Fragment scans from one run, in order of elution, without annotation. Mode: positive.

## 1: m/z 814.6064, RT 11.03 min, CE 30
strong (>30%): 716.781 587.501 269.900 184.073

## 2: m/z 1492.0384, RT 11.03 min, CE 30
strong (>30%): 599.504 379.609 246.665 235.605

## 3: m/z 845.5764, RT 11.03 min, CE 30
strong (>30%): 184.074
medium (5-30%): 542.190 452.516 406.459

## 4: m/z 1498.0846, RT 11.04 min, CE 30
strong (>30%): 184.073
medium (5-30%): 1013.715 310.063 177.842

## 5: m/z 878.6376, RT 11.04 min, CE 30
strong (>30%): 184.073
weak (<5%): 820.586

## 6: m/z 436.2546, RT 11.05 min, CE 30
strong (>30%): 270.495 178.440 135.255 103.023 96.955 73.815 68.705 60.200

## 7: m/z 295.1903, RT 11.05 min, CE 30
strong (>30%): 201.333 71.923 62.217 60.118

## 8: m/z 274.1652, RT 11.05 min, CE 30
strong (>30%): 57.336

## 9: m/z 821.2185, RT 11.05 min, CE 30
strong (>30%): 184.073
weak (<5%): 185.076

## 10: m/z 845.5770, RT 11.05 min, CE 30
strong (>30%): 845.585 786.496 662.513 661.510 146.982
medium (5-30%): 818.497 660.510 554.811 551.764 533.330 354.208 184.073 93.952

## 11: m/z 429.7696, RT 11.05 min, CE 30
strong (>30%): 348.336 341.179 141.080 102.859

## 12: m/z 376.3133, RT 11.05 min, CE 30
strong (>30%): 275.842 150.905 128.104 111.045

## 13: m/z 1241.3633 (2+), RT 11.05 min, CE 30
strong (>30%): 184.073
medium (5-30%): 843.577 842.576 821.601 784.499 783.495 661.508 660.507 659.505 614.289 525.315 524.317 518.356 444.520 407.971 185.077

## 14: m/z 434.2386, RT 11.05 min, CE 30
strong (>30%): 201.131 112.387 103.859 89.339

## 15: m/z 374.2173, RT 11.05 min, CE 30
strong (>30%): 234.863 202.086 96.193 88.979 54.760 52.112

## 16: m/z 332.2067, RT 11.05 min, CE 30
strong (>30%): 298.030 120.376 95.401 76.314 58.358

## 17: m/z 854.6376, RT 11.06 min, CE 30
strong (>30%): 677.002 184.074
medium (5-30%): 240.558 164.488 145.195

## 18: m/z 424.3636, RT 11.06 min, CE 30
strong (>30%): 244.613 187.973 106.764 85.904 76.772 68.835 56.195

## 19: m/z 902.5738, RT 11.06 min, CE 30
strong (>30%): 524.318 411.137 185.557

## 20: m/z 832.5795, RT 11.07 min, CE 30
strong (>30%): 184.073
medium (5-30%): 784.503 783.499 660.505 659.505 649.508 524.312 518.363 185.077 146.981

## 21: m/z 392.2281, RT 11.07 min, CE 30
strong (>30%): 150.027 149.023
medium (5-30%): 192.904 71.085

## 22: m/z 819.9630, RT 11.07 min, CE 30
strong (>30%): 184.073

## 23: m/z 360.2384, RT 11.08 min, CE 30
strong (>30%): 352.994 224.867 87.252 66.026

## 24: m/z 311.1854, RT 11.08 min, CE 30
strong (>30%): 234.651 112.303 98.081 65.394 62.240 58.676

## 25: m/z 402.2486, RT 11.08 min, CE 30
strong (>30%): 170.776 78.216

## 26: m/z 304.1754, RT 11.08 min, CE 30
strong (>30%): 153.152 137.948 91.985 71.223

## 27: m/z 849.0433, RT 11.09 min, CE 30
strong (>30%): 525.311 524.312 518.362 184.074
medium (5-30%): 749.912 537.268 104.108

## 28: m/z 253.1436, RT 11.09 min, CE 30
strong (>30%): 123.129 117.026 93.030 53.024

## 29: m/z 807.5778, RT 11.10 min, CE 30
strong (>30%): 184.073

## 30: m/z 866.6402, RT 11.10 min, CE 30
strong (>30%): 184.073
medium (5-30%): 718.718 123.700 106.562 103.058

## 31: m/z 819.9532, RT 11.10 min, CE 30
strong (>30%): 184.073

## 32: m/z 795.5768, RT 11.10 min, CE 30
strong (>30%): 184.073

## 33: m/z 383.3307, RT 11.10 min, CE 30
strong (>30%): 383.332 333.003 252.751 102.899

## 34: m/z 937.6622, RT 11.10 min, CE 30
strong (>30%): 184.073
medium (5-30%): 524.316 301.014 300.016
weak (<5%): 820.588

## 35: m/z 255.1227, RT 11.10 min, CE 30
strong (>30%): 140.320 68.027 61.481 51.877

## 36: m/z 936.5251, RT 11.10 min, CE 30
strong (>30%): 524.315 300.015 184.073
medium (5-30%): 518.367 268.070

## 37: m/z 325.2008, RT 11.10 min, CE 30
strong (>30%): 272.107 265.718 67.115

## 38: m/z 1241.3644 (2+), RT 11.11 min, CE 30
strong (>30%): 184.073
medium (5-30%): 2090.782 880.028 843.575 842.577 660.506 659.502 525.318 524.311 460.559

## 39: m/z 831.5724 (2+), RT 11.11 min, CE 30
strong (>30%): 184.073
medium (5-30%): 784.493 783.493 661.500 660.506 659.506 649.505 525.318 524.308 185.078 181.369

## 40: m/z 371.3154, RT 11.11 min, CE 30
strong (>30%): 184.788 124.157

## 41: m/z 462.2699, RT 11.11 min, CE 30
strong (>30%): 273.000 223.889 157.153 111.919

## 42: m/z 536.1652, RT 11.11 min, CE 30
strong (>30%): 516.233 492.584 299.063 281.050 117.054

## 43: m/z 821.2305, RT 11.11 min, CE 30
strong (>30%): 184.073
weak (<5%): 185.077

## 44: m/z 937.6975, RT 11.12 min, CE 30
strong (>30%): 184.073
medium (5-30%): 820.589 524.316 300.015
weak (<5%): 302.013

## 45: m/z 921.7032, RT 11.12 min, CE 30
strong (>30%): 324.848 192.482 184.073 167.697

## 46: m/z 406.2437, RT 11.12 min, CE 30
strong (>30%): 156.928 130.397 107.006 102.447 75.223 69.206

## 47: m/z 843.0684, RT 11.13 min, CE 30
strong (>30%): 660.504 659.501 146.982
medium (5-30%): 784.497 783.493 637.520 353.305
weak (<5%): 638.523 487.222

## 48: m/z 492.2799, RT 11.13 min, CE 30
strong (>30%): 74.342 58.632 53.618

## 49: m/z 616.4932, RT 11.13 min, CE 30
strong (>30%): 599.946 544.579 297.242 169.127 108.960

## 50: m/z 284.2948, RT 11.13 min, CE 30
strong (>30%): 284.296 198.866 160.670 142.988 134.409 72.553

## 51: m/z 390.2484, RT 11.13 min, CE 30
strong (>30%): 149.023
medium (5-30%): 308.155 195.690 124.375 53.719

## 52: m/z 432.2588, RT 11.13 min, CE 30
strong (>30%): 257.721 183.327 138.298 125.331 80.844 74.289 60.582 58.237

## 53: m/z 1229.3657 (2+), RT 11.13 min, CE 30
strong (>30%): 184.074
medium (5-30%): 953.928 843.565 842.564 818.565 659.506 635.503 436.515

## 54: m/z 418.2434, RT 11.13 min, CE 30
strong (>30%): 141.801 55.092 50.633

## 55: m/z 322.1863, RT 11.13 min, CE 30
strong (>30%): 183.826 137.493 80.223 70.531 57.866 55.261

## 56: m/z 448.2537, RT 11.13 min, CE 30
strong (>30%): 152.153 133.920

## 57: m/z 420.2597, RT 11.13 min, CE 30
strong (>30%): 285.428 264.729 179.608 134.386 126.400 125.659 67.077

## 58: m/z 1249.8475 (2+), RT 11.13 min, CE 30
strong (>30%): 1865.337 1215.079 810.633 700.048 349.088 224.713 178.580

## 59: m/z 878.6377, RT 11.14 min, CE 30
strong (>30%): 184.073
medium (5-30%): 820.585

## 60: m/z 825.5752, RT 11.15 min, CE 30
strong (>30%): 186.076 185.076 184.073
medium (5-30%): 647.907 394.156 333.718 186.058

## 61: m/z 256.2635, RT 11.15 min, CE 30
strong (>30%): 256.262
medium (5-30%): 139.150 114.196 99.220 94.377 76.086

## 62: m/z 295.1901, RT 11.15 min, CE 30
strong (>30%): 251.291 237.238 121.539 53.000

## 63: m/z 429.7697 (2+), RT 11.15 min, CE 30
strong (>30%): 658.531 518.364 341.177 159.223 118.945

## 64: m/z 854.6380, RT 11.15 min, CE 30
strong (>30%): 184.073
medium (5-30%): 797.586 185.076

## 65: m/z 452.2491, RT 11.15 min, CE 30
strong (>30%): 228.327 139.210 113.283 72.317 63.335

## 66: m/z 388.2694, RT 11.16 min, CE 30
strong (>30%): 277.360 145.817 124.607 109.758 88.112 66.192 58.812 57.252 55.691 52.898

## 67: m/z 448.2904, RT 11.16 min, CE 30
strong (>30%): 118.331 101.072 97.063 91.277 64.353 50.123

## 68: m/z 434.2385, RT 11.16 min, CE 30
strong (>30%): 285.416 228.699 133.478

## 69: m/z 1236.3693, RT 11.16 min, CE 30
strong (>30%): 207.342 184.073
medium (5-30%): 131.675

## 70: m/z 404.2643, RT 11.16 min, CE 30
strong (>30%): 134.888 66.313

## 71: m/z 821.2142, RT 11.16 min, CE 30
strong (>30%): 184.073
weak (<5%): 185.077

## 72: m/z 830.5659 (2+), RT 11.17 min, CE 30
strong (>30%): 830.564 771.491 647.499
medium (5-30%): 842.574 659.498 649.341 648.505 647.607 635.502 586.695 347.971 289.481 257.414 238.180 215.956 184.074

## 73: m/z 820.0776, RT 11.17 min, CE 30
strong (>30%): 184.073

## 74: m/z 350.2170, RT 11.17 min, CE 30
strong (>30%): 280.700 83.081 69.059 54.080

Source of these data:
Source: Caenorhabditis elegans
MS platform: Thermo Orbitrap ID-X Tribrid
Study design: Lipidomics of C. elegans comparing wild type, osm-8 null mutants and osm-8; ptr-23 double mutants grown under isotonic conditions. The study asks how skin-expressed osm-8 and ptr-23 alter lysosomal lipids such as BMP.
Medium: NGM plates with OP50, 51 mM NaCl
Time: day 1 adult
Material: whole worms (day 1 adults)
Genotype: wild type
Method: positive mode lipidomics, C18
Study: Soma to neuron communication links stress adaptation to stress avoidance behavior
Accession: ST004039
